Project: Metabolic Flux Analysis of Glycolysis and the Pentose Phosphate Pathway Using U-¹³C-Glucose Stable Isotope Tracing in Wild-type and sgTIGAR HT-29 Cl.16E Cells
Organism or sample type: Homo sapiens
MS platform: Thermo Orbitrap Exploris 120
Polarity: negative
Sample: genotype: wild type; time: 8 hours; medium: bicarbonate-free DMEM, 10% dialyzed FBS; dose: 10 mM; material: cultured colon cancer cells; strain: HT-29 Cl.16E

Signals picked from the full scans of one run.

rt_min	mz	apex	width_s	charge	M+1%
2.85	300.0275	6.1e5	2	-	-
2.85	318.1346	3.2e5	2	-	-
2.85	475.1699	1.9e5	2	-	-
2.85	333.1271	1.5e6	4	-	-
2.85	189.0487	1.1e6	5	-	-
2.85	319.1310	9.5e5	3	1	19
2.85	226.0892	7.6e5	3	-	-
2.85	276.0620	7.2e5	3	-	-
2.85	87.0088	5.6e5	5	-	-
2.85	118.0308	5.5e5	5	-	-
2.85	201.0710	3.8e5	4	-	-
2.85	219.1005	3.6e5	3	-	-
2.85	544.1734	3.5e5	2	-	-
2.85	278.0591	3.3e5	2	-	-
2.85	173.9626	3.3e5	4	-	-
2.85	240.0854	2.9e5	2	-	-
2.85	244.0998	2.9e5	3	-	-
2.85	445.1406	2.8e5	3	-	-
2.85	445.1998	2.3e5	3	-	-
2.85	481.1779	2.0e5	2	-	-
2.85	207.0582	1.3e6	4	-	-
2.85	203.0866	1.0e6	4	-	-
2.85	71.0139	7.2e5	5	-	-
2.85	91.0505	6.3e5	6	-	-
2.85	192.0587	5.8e5	5	-	-
2.85	224.0223	5.8e5	4	-	-
2.85	221.0123	4.8e5	4	-	-
2.85	315.1246	4.1e5	3	-	-
2.85	700.2885	2.0e5	2	-	-
2.85	116.0717	1.9e5	5	-	-
2.86	94.0387	6.0e5	4	-	-
2.86	205.0515	2.0e5	3	-	-
2.87	192.0562	3.3e5	5	-	-
2.87	164.0717	3.3e5	14	-	-
2.87	177.0121	4.3e5	8	-	-
2.87	99.9258	2.5e5	8	-	-
2.88	141.0170	1.5e6	2	-	-
2.88	277.0736	5.6e5	7	-	-
2.88	280.0837	4.4e5	7	-	-
2.88	168.9894	3.7e5	12	-	-
2.88	85.0043	5.2e5	6	-	-
2.88	135.0678	4.4e5	5	-	-
2.89	171.0275	6.6e5	6	-	-
2.89	171.0149	1.9e5	9	-	-
2.89	174.0020	5.9e5	8	-	-
2.89	174.0375	4.8e5	6	-	-
2.90	174.9570	3.8e5	4	-	-
2.90	143.9914	2.9e5	2	-	-
2.90	130.0510	2.9e5	6	-	-
2.90	254.0394	2.5e5	3	-	-
2.90	179.0561	5.7e5	2	-	-
2.90	171.9470	5.2e5	3	-	-
2.90	126.9050	2.1e5	6	-	-
2.91	119.9470	3.8e5	9	-	-
2.93	85.0043	4.5e5	11	-	-
2.93	174.9570	2.6e5	2	-	-
2.94	116.9286	4.4e5	6	-	-
2.94	73.0295	3.1e5	2	-	-
2.94	116.9725	2.2e5	4	-	-
2.95	217.0030	9.6e5	5	-	-
2.95	113.0244	2.3e5	3	-	-
2.95	366.1089	3.0e5	4	-	-
2.95	103.0401	2.9e5	3	-	-
2.95	215.0328	1.4e6	5	1	8
2.95	185.0762	2.9e5	6	-	-
2.96	367.1053	1.2e6	4	-	-
2.96	179.0561	1.1e6	5	1	7
2.96	373.1254	5.9e5	4	1	8
2.96	71.0139	4.3e5	4	-	-
2.96	221.0529	4.0e5	5	-	-
2.96	113.0245	2.3e5	3	1	8
2.96	223.0200	2.7e5	11	-	-
2.97	116.9286	4.9e5	2	-	-
2.98	119.9470	3.7e5	4	-	-
2.98	126.9050	2.2e5	4	-	-
2.98	116.9286	4.8e5	2	-	-
2.99	168.9894	2.9e5	6	-	-
3.00	305.0231	4.3e5	10	1	10
3.00	119.9470	3.7e5	2	-	-
3.01	143.9915	5.3e5	5	-	-
3.03	234.9758	3.7e5	15	-	-
3.03	217.0030	1.1e6	4	-	-
3.03	119.9470	3.9e5	2	-	-
3.04	116.9286	4.5e5	2	-	-
3.04	387.0261	2.8e5	9	-	-
3.04	143.9915	5.6e5	2	-	-
3.05	134.8947	2.6e5	2	-	-
3.06	198.0748	1.2e6	1	-	-
3.06	119.9470	3.7e5	2	-	-
3.06	164.0717	2.4e5	2	-	-
3.06	158.9391	2.2e5	2	-	-
3.08	116.9286	5.0e5	1	-	-
3.08	280.0778	2.3e5	6	-	-
3.08	112.0517	3.2e5	2	-	-
3.08	144.0666	2.1e5	2	-	-
3.09	139.9846	4.3e5	2	-	-
3.09	274.0609	2.8e5	4	1	11
3.09	119.9470	4.1e5	2	-	-
3.09	209.1547	3.7e5	7	-	-
3.09	160.0615	3.4e5	2	1	12
3.09	258.0833	3.3e5	5	1	11
3.09	74.0248	3.3e5	4	-	-
3.09	162.0682	3.1e5	2	-	-
3.09	362.0809	3.1e5	6	1	21
3.09	255.1326	9.4e5	5	1	14
3.09	444.0840	2.6e5	6	1	21
3.09	253.1445	2.0e5	6	1	18
3.09	419.1388	2.0e5	4	1	20
3.10	130.0874	1.4e6	5	-	-
3.10	201.0493	5.1e5	6	-	-
3.10	174.0303	2.8e5	5	-	-
3.11	119.9470	4.2e5	2	-	-
3.15	117.0753	6.8e5	2	-	-
3.15	143.9915	5.5e5	6	-	-
3.16	119.9470	4.7e5	3	-	-
3.17	143.9915	5.3e5	8	-	-
3.17	116.9286	5.0e5	3	-	-
3.18	91.0586	1.8e6	1	-	-
3.18	90.0552	1.7e6	2	-	-
3.18	89.0518	1.1e6	2	-	-
3.18	87.0451	6.7e5	1	-	-
3.18	135.0484	4.4e5	2	1	7
3.18	88.0485	3.4e5	2	-	-
3.19	134.8947	5.3e5	8	-	-
3.20	168.9894	3.2e5	19	-	-
3.20	119.0728	3.1e5	1	-	-
3.21	118.0695	7.4e5	1	-	-
3.21	119.9470	6.5e5	7	-	-
3.21	85.0043	4.6e5	8	-	-
3.21	154.9474	3.2e5	5	-	-
3.21	92.9280	2.0e5	6	-	-
3.21	116.9286	7.4e5	4	-	-
3.21	124.9840	7.0e5	1	-	-
3.21	184.0323	6.7e5	1	-	-
3.21	232.9247	4.6e5	1	-	-
3.21	172.9579	4.3e5	1	-	-
3.21	116.9725	3.9e5	22	-	-
3.21	157.0134	2.6e5	1	-	-
3.21	198.0657	2.4e5	1	-	-
3.21	196.9943	2.0e5	1	-	-
3.22	92.0345	1.7e6	4	-	-
3.22	115.0594	6.1e5	1	-	-
3.23	117.0661	1.7e6	1	-	-
3.23	119.0728	1.6e6	2	-	-
3.24	130.0874	1.1e6	3	-	-
3.24	115.0594	1.2e6	2	1	9
3.24	134.8947	2.3e5	2	-	-
3.25	117.0661	1.9e6	1	-	-
3.26	116.9285	5.3e5	2	-	-
3.26	181.0717	3.5e5	2	-	-
3.26	235.9736	3.3e5	13	-	-
3.26	251.1013	2.7e5	5	-	-
3.26	256.0677	2.6e5	5	-	-
3.26	209.0237	2.1e5	3	-	-
3.26	360.0652	2.1e5	6	1	17
3.27	198.0658	4.6e5	5	-	-
3.27	200.0725	2.2e5	3	-	-
3.28	119.0350	4.8e5	2	-	-
3.28	112.0517	3.6e5	13	1	7
3.28	165.0193	2.5e5	3	-	-
3.28	121.0295	2.5e5	4	-	-
3.28	196.0591	1.2e6	5	-	-
3.28	199.0336	2.8e5	6	-	-
3.29	130.0874	1.2e6	6	-	-
3.31	163.0400	2.2e5	1	-	-
3.32	181.0718	8.1e5	2	-	-
3.32	203.0231	2.1e5	14	-	-
3.32	119.0729	5.4e5	3	-	-
3.32	234.9758	3.2e5	13	-	-
3.32	189.0405	1.1e6	2	1	7
3.32	129.0194	3.2e5	2	-	-
3.33	163.0403	1.1e6	1	-	-
3.33	202.0263	2.0e5	14	-	-
3.33	93.0346	4.4e5	1	1	11
3.34	366.0546	5.3e5	6	-	-
3.34	350.1188	4.1e5	3	1	7
3.34	146.0459	7.8e5	2	-	-
3.35	92.0345	1.5e6	3	-	-
3.35	116.9286	8.0e5	5	-	-
3.35	586.1783	5.2e5	2	1	33
3.35	487.1074	3.6e5	4	1	25
3.35	690.1640	2.4e5	2	1	45
3.35	116.0717	1.8e6	3	-	-
3.35	202.0485	1.5e6	4	1	11
3.35	238.0252	1.3e6	4	1	11
3.35	399.0963	1.2e6	2	1	19
3.35	443.0602	2.6e5	4	1	30
3.35	624.1344	2.5e5	3	1	36
3.35	300.0256	2.4e5	5	1	15
3.36	262.0697	1.7e6	5	1	15
3.36	421.0783	8.0e5	3	1	22
3.36	202.0788	7.9e5	4	1	19
3.36	427.0862	4.9e5	4	1	24
3.36	441.0810	3.7e5	3	1	19
3.36	273.1245	2.7e5	3	1	16
3.36	811.2170	2.6e5	2	1	32
3.36	576.1397	2.6e5	3	1	26
3.36	281.0181	2.5e5	3	-	-
3.36	644.1371	2.3e5	2	1	37
3.36	789.2354	2.3e5	2	1	44
3.36	120.0316	2.3e5	31	-	-
3.36	322.0783	2.2e5	4	-	-
3.36	490.0819	2.1e5	3	-	-
3.36	72.0091	2.0e5	2	-	-
3.36	119.0502	9.2e5	3	1	9
3.36	102.0197	6.1e5	3	-	-
3.36	608.1604	5.7e5	3	1	30
3.36	468.1000	3.3e5	3	1	24
3.36	218.0225	3.2e5	5	1	18
3.36	89.0244	2.0e6	4	-	-
3.36	307.1122	1.7e6	4	1	16
3.36	146.0459	1.3e6	2	1	6
3.36	229.1346	9.1e5	4	1	15
3.36	231.0235	8.5e5	3	1	6
3.36	93.0346	5.7e5	2	-	-
3.36	85.0043	5.5e5	6	-	-
3.36	203.0866	4.1e5	4	-	-
3.36	349.1017	2.5e5	2	1	26
3.36	136.0768	2.1e5	3	-	-
3.37	130.0874	1.0e6	6	-	-
3.37	74.0248	2.4e5	5	-	-
3.37	284.0517	1.0e6	5	-	-
3.38	362.1456	3.6e5	3	1	19
3.38	134.0472	2.6e5	15	-	-
3.38	371.1366	1.4e6	2	1	12
3.38	92.0345	1.3e6	4	-	-
3.38	370.1402	3.5e5	2	-	-
3.39	201.0255	1.4e6	14	-	-
3.39	448.0578	2.9e5	6	1	23
3.39	187.0919	2.1e5	3	-	-
3.39	375.1411	4.5e5	2	-	-
3.39	92.9280	2.3e5	1	-	-
3.40	116.9725	2.8e5	2	-	-
3.40	143.9915	2.2e5	2	-	-
3.41	119.9470	1.1e6	2	-	-
3.41	121.9441	3.3e5	3	-	-
3.41	219.8454	3.2e5	1	-	-
3.42	116.0717	1.2e6	2	-	-
3.42	116.0628	5.0e5	3	-	-
3.42	135.8948	1.5e6	1	-	-
3.42	194.9058	8.3e5	2	-	-
3.42	201.8020	4.3e5	2	-	-
3.42	177.9031	3.1e5	2	-	-
3.42	144.8664	2.6e5	2	-	-
3.42	146.8635	2.3e5	2	-	-
3.42	193.8156	2.1e5	2	-	-
3.42	190.8593	2.0e5	1	-	-
3.43	209.9490	1.7e6	2	1	12
3.43	153.8686	1.5e6	2	-	-
3.43	167.8343	1.5e6	1	-	-
3.43	155.8656	1.0e6	2	-	-
3.43	308.9376	3.1e5	2	-	-
3.43	172.8425	2.7e5	1	-	-
3.43	174.8395	2.4e5	1	-	-
3.43	170.8333	1.0e6	2	-	-
3.43	172.8301	5.6e5	2	-	-
3.43	328.7567	2.6e5	1	-	-
3.43	293.1757	2.5e5	2	-	-
3.44	128.8921	1.7e6	1	-	-
3.44	268.8009	1.7e6	2	-	-
3.44	135.8948	1.6e6	1	1	7
3.44	181.0718	1.5e6	2	-	-
3.44	270.7980	1.1e6	2	-	-
3.44	116.9286	1.1e6	5	-	-
3.44	266.8039	9.9e5	2	-	-
3.44	283.0808	9.9e5	1	-	-
3.44	132.9002	8.3e5	2	-	-
3.44	210.8423	7.4e5	2	-	-
3.44	208.8452	6.6e5	1	-	-
3.44	273.9894	6.3e5	1	-	-
3.44	247.1041	6.2e5	1	-	-
3.44	113.0357	6.2e5	1	-	-
3.44	178.8588	5.9e5	2	-	-
3.44	275.9865	5.6e5	1	-	-
3.44	150.8867	5.6e5	2	-	-
3.44	152.8837	5.1e5	2	-	-
3.44	174.8609	4.9e5	1	-	-
3.44	257.8192	4.7e5	1	-	-
3.44	212.8394	4.3e5	2	-	-
3.44	272.7951	4.3e5	2	-	-
3.44	157.0255	4.3e5	1	-	-
3.44	211.0726	4.1e5	2	-	-
3.44	179.8601	3.8e5	2	-	-
3.44	182.8616	3.8e5	1	-	-
3.44	221.8424	3.3e5	1	-	-
3.44	502.6325	3.3e5	1	-	-
3.44	116.0457	3.2e5	1	-	-
3.44	578.5623	3.1e5	1	-	-
3.44	576.5652	3.1e5	1	-	-
3.44	115.0424	3.0e5	1	-	-
3.44	518.6064	3.0e5	2	-	-
3.44	207.0682	3.0e5	1	-	-
3.44	284.7749	3.0e5	2	-	-
3.44	182.8566	2.7e5	2	-	-
3.44	458.6508	2.6e5	1	-	-
3.44	326.7596	2.5e5	2	-	-
3.44	462.6450	2.5e5	1	-	-
3.44	286.7720	2.3e5	2	-	-
3.44	574.5677	2.3e5	1	-	-
3.44	126.9050	2.2e5	2	-	-
3.44	826.3709	2.2e5	1	-	-
3.44	504.6294	2.2e5	1	-	-
3.44	442.6767	2.2e5	2	-	-
3.44	562.5882	2.1e5	1	-	-
3.44	500.6355	2.1e5	1	-	-
3.44	516.6095	2.1e5	1	-	-
3.44	126.0197	2.1e5	1	-	-
3.44	160.0356	2.1e5	1	-	-
3.44	560.5911	2.1e5	2	-	-
3.44	174.8292	2.1e5	2	-	-
3.44	824.3733	2.0e5	1	-	-
3.44	159.0322	2.0e5	1	-	-
3.44	223.0685	1.9e5	2	-	-
3.44	92.0345	1.7e6	2	-	-
3.44	378.1492	9.9e5	1	-	-
3.44	168.8320	9.7e5	1	-	-
3.44	96.9221	9.3e5	1	-	-
3.44	367.0271	8.0e5	1	-	-
3.44	180.8595	7.5e5	2	-	-
3.44	222.0466	7.2e5	5	-	-
3.44	285.0455	6.9e5	1	-	-
3.44	372.1289	6.6e5	1	-	-
3.44	483.1193	6.5e5	1	-	-
3.44	255.8221	5.8e5	1	-	-
3.44	74.0239	5.5e5	1	-	-
3.44	177.8600	5.2e5	2	-	-
3.44	159.9054	5.0e5	1	-	-
3.44	219.8454	4.5e5	2	-	-
3.44	144.8697	4.4e5	1	-	-
3.44	285.0015	4.4e5	2	-	-
3.44	367.1053	4.3e5	1	-	-
3.44	378.1420	4.2e5	1	-	-
3.44	477.0990	3.7e5	1	-	-
3.44	200.8061	3.6e5	1	-	-
3.44	245.0433	3.6e5	1	-	-
3.44	348.9327	3.5e5	1	-	-
3.44	198.8090	3.1e5	1	-	-
3.44	118.0412	3.0e5	2	-	-
3.44	166.9838	2.8e5	1	-	-
3.44	520.6037	2.8e5	1	-	-
3.44	123.0485	2.7e5	2	-	-
3.44	345.9328	2.6e5	1	-	-
3.44	263.1263	2.6e5	1	-	-
3.44	282.7779	2.6e5	2	-	-
3.44	285.0778	2.5e5	2	-	-
3.44	209.0667	2.4e5	2	-	-
3.44	318.0101	2.4e5	1	-	-
3.44	154.0623	2.3e5	1	-	-
3.44	346.9315	2.3e5	1	-	-
3.44	193.0264	2.2e5	1	-	-
3.44	170.8294	2.1e5	1	-	-
3.44	342.9336	2.1e5	1	-	-
3.44	161.8424	2.0e5	2	-	-
3.44	176.8593	2.0e5	1	-	-
3.45	283.0298	1.8e6	1	-	-
3.45	288.0536	1.3e6	1	-	-
3.45	132.8864	1.1e6	2	1	13
3.45	319.0065	9.2e5	1	-	-
3.45	276.9315	9.1e5	1	-	-
3.45	271.0394	8.6e5	1	-	-
3.45	324.0302	7.1e5	1	-	-
3.45	203.0866	6.6e5	2	-	-
3.45	282.0334	6.1e5	1	-	-
3.45	198.9543	5.7e5	2	-	-
3.45	158.9391	4.8e5	1	-	-
3.45	80.9652	3.9e5	1	-	-
3.45	191.0198	3.7e5	1	-	-
3.45	321.0036	3.3e5	1	-	-
3.45	227.0221	2.9e5	1	-	-
3.45	265.0192	2.8e5	1	-	-
3.45	270.0431	2.6e5	1	-	-
3.45	158.8467	2.6e5	2	-	-
3.45	288.0466	2.5e5	1	-	-
3.45	290.0497	2.4e5	1	-	-
3.45	154.9474	2.1e5	2	-	-
3.45	225.0542	2.0e5	4	-	-
3.45	481.9773	1.9e5	4	-	-
3.45	88.0404	4.0e5	2	-	-
3.46	99.9258	7.1e5	2	-	-
3.46	195.9761	3.2e5	10	-	-
3.46	836.0090	2.7e5	7	-	-
3.48	112.9856	1.2e6	1	-	-
3.49	92.9280	1.4e6	1	-	-
3.49	132.0125	2.3e5	12	-	-
3.50	99.9258	8.2e5	1	-	-
3.50	160.8420	1.5e6	5	-	-
3.50	118.9926	8.5e5	2	-	-
3.50	70.9461	3.0e5	11	-	-
3.51	162.8391	1.4e6	5	-	-
3.51	225.9338	2.6e5	4	-	-
3.51	253.1445	2.3e5	4	-	-
3.51	695.9983	2.0e5	6	-	-
3.51	82.9541	1.1e6	4	-	-
3.51	87.9726	2.4e5	10	-	-
3.51	100.9259	2.2e5	4	-	-
3.52	838.6712	2.5e5	7	-	-
3.52	219.1068	2.2e5	10	-	-
3.52	138.8602	2.0e5	6	-	-
3.52	94.9251	1.8e6	4	-	-
3.52	129.0324	5.5e5	4	-	-
